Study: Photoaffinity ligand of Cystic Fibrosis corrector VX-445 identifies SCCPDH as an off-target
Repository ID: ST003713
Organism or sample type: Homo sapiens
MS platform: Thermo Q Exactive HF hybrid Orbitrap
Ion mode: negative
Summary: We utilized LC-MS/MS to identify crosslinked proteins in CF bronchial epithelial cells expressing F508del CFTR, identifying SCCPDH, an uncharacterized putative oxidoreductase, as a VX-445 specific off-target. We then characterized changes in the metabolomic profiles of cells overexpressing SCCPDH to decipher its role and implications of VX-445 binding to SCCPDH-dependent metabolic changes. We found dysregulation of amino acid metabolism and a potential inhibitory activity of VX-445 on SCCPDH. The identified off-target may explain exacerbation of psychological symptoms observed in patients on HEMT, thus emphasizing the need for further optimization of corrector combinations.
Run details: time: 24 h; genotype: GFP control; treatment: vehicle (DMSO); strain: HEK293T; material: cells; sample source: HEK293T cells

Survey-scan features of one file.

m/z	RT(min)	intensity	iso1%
387.026	7.33	2.7e4	-
378.037	7.33	1.2e5	14
290.021	7.33	1.0e5	-
267.010	7.33	4.6e4	-
468.119	7.33	3.7e4	-
323.013	7.33	3.6e4	-
390.870	7.33	3.5e4	-
207.946	7.33	2.7e4	-
327.079	7.34	9.4e4	-
389.005	7.34	2.5e4	-
173.092	7.34	2.0e5	10
256.985	7.34	3.6e4	-
431.016	7.34	2.4e4	-
469.029	7.34	2.4e4	-
96.970	7.34	1.7e5	-
304.079	7.34	1.3e5	13
177.033	7.34	8.5e4	-
235.003	7.34	5.1e4	-
216.027	7.34	4.7e4	-
333.018	7.34	2.4e4	-
134.017	7.35	1.2e5	-
136.964	7.35	2.9e4	-
118.053	7.35	6.7e4	-
118.054	7.35	3.2e4	-
351.008	7.35	3.1e4	-
304.985	7.35	3.0e4	-
319.002	7.35	2.9e4	-
188.998	7.35	2.5e4	-
305.023	7.35	2.4e4	-
118.048	7.36	6.5e4	-
903.466	7.36	6.0e4	92
301.102	7.36	4.2e4	-
299.016	7.36	3.6e4	-
203.103	7.36	3.3e4	-
116.071	7.36	4.5e4	-
241.010	7.36	3.8e4	-
904.469	7.37	4.2e4	-
323.084	7.37	3.2e4	-
358.136	7.37	1.9e5	13
92.996	7.37	9.6e4	-
239.077	7.38	6.5e4	-
142.050	7.38	6.3e4	-
182.043	7.38	3.7e4	-
161.064	7.38	5.9e4	-
275.054	7.39	2.3e5	10
144.991	7.39	4.3e4	-
127.000	7.39	2.9e4	-
149.045	7.39	2.6e4	-
302.073	7.40	1.1e5	11
138.984	7.40	1.1e5	-
176.997	7.40	3.9e4	-
116.928	7.40	1.4e5	-
186.038	7.41	1.5e5	8
232.932	7.41	6.4e4	23
317.007	7.41	3.9e4	-
259.001	7.41	4.4e4	-
216.087	7.41	3.7e4	-
243.098	7.41	2.3e5	13
112.040	7.42	8.9e4	-
232.935	7.42	2.4e4	-
115.003	7.42	1.5e5	-
187.941	7.42	1.4e5	-
190.017	7.42	7.9e4	-
260.958	7.42	7.3e4	-
96.969	7.43	1.4e5	-
191.019	7.43	8.9e4	-
220.987	7.43	3.9e4	-
128.996	7.43	3.2e4	-
229.937	7.44	2.7e4	-
138.984	7.44	2.1e5	4
322.066	7.44	8.6e4	-
217.013	7.44	3.4e4	-
334.998	7.44	2.9e4	-
219.955	7.45	4.5e4	-
188.981	7.45	3.4e4	-
252.994	7.45	3.3e4	-
194.988	7.45	2.7e4	-
185.006	7.45	5.7e4	-
349.013	7.45	3.1e4	-
367.003	7.45	3.1e4	-
153.000	7.45	2.4e4	-
240.051	7.45	1.7e5	9
285.000	7.45	4.1e4	-
347.075	7.45	2.9e4	-
80.017	7.45	2.6e4	-
110.024	7.46	8.2e4	-
410.032	7.46	7.9e4	-
321.049	7.46	7.7e4	10
374.094	7.46	3.2e4	-
128.034	7.46	2.8e4	-
381.019	7.46	2.5e4	-
138.984	7.46	2.0e5	-
364.026	7.47	4.8e4	-
462.003	7.47	2.7e4	29
414.985	7.47	2.9e4	-
641.133	7.47	2.9e4	33
663.115	7.48	5.2e4	29
357.104	7.48	2.6e4	-
419.988	7.48	2.5e4	-
685.097	7.48	2.4e4	-
440.021	7.49	4.2e4	-
194.012	7.53	5.2e4	-
290.088	7.55	4.6e4	-
91.030	7.56	2.5e4	-
211.001	7.58	3.2e4	-
229.083	7.60	4.4e4	-
190.928	7.65	5.4e4	-
136.862	7.66	3.4e4	-
146.965	7.67	4.3e4	-
132.867	7.67	1.2e5	-
174.955	7.67	8.7e4	-
127.050	7.71	2.6e5	-
96.970	7.71	1.9e5	-
213.049	7.71	1.2e5	-
146.045	7.71	7.1e4	-
387.115	7.71	5.5e4	20
404.105	7.71	2.7e4	-
230.039	7.72	4.1e4	-
168.990	7.73	2.1e5	-
138.984	7.73	1.1e5	-
487.178	7.73	8.6e4	19
381.100	7.73	3.5e4	-
433.072	7.73	2.4e4	-
265.021	7.73	5.5e4	-
337.042	7.73	4.1e4	-
203.020	7.73	3.4e4	-
285.990	7.73	2.7e4	-
135.029	7.73	1.8e5	5
481.164	7.73	6.1e4	23
432.059	7.73	4.1e4	-
164.038	7.73	3.2e4	-
181.028	7.73	3.0e4	-
291.131	7.74	1.4e5	13
116.928	7.74	1.2e5	-
331.995	7.74	5.4e4	-
491.119	7.74	4.5e4	-
243.039	7.74	4.2e4	-
218.067	7.74	2.4e4	-
201.088	7.74	3.9e4	-
336.079	7.75	7.3e4	-
101.072	7.75	7.0e4	-
106.040	7.75	5.9e4	-
109.040	7.76	7.4e4	-
488.162	7.76	4.6e4	33
292.115	7.76	3.5e4	-
315.060	7.76	2.7e4	-
314.097	7.76	2.2e5	13
348.034	7.76	2.5e4	-
125.035	7.77	3.1e4	-
78.959	7.77	2.0e5	-
266.005	7.77	9.5e4	-
359.045	7.77	4.3e4	-
115.003	7.78	8.8e4	-
94.995	7.78	6.3e4	-
249.019	7.78	2.6e4	-
346.034	7.78	6.6e4	-
347.103	7.78	3.1e4	-
84.045	7.78	3.0e4	-
417.017	7.78	2.8e4	-
336.993	7.78	2.5e4	-
381.019	7.79	3.1e4	-
231.931	7.80	2.5e5	-
233.004	7.80	2.5e4	-
338.026	7.80	8.7e4	-
235.003	7.80	5.9e4	-
185.006	7.80	5.8e4	-
78.959	7.80	2.4e5	-
331.046	7.80	5.2e4	-
371.000	7.80	3.8e4	-
293.099	7.81	1.5e5	-
94.995	7.81	7.2e4	-
145.610	7.81	5.0e4	-
452.171	7.81	4.1e4	-
317.006	7.81	4.0e4	-
303.055	7.81	2.8e4	-
387.026	7.81	2.7e4	-
283.005	7.81	2.7e4	-
538.035	7.81	2.6e4	-
116.995	7.81	2.5e4	-
420.199	7.81	6.4e4	-
153.000	7.81	5.5e4	-
146.482	7.81	5.0e4	-
285.000	7.81	4.6e4	-
252.994	7.81	4.4e4	-
334.997	7.81	3.9e4	-
220.987	7.81	3.8e4	-
349.013	7.81	3.5e4	-
218.988	7.81	3.2e4	-
201.001	7.81	2.9e4	-
481.012	7.81	2.7e4	-
85.029	7.81	2.7e4	-
118.050	7.82	1.9e5	-
170.990	7.82	1.5e5	-
347.018	7.82	1.2e5	-
187.941	7.82	6.0e4	-
214.033	7.82	5.4e4	-
267.010	7.82	4.1e4	-
302.991	7.82	2.7e4	-
120.993	7.82	2.4e4	-
191.019	7.82	2.6e5	10
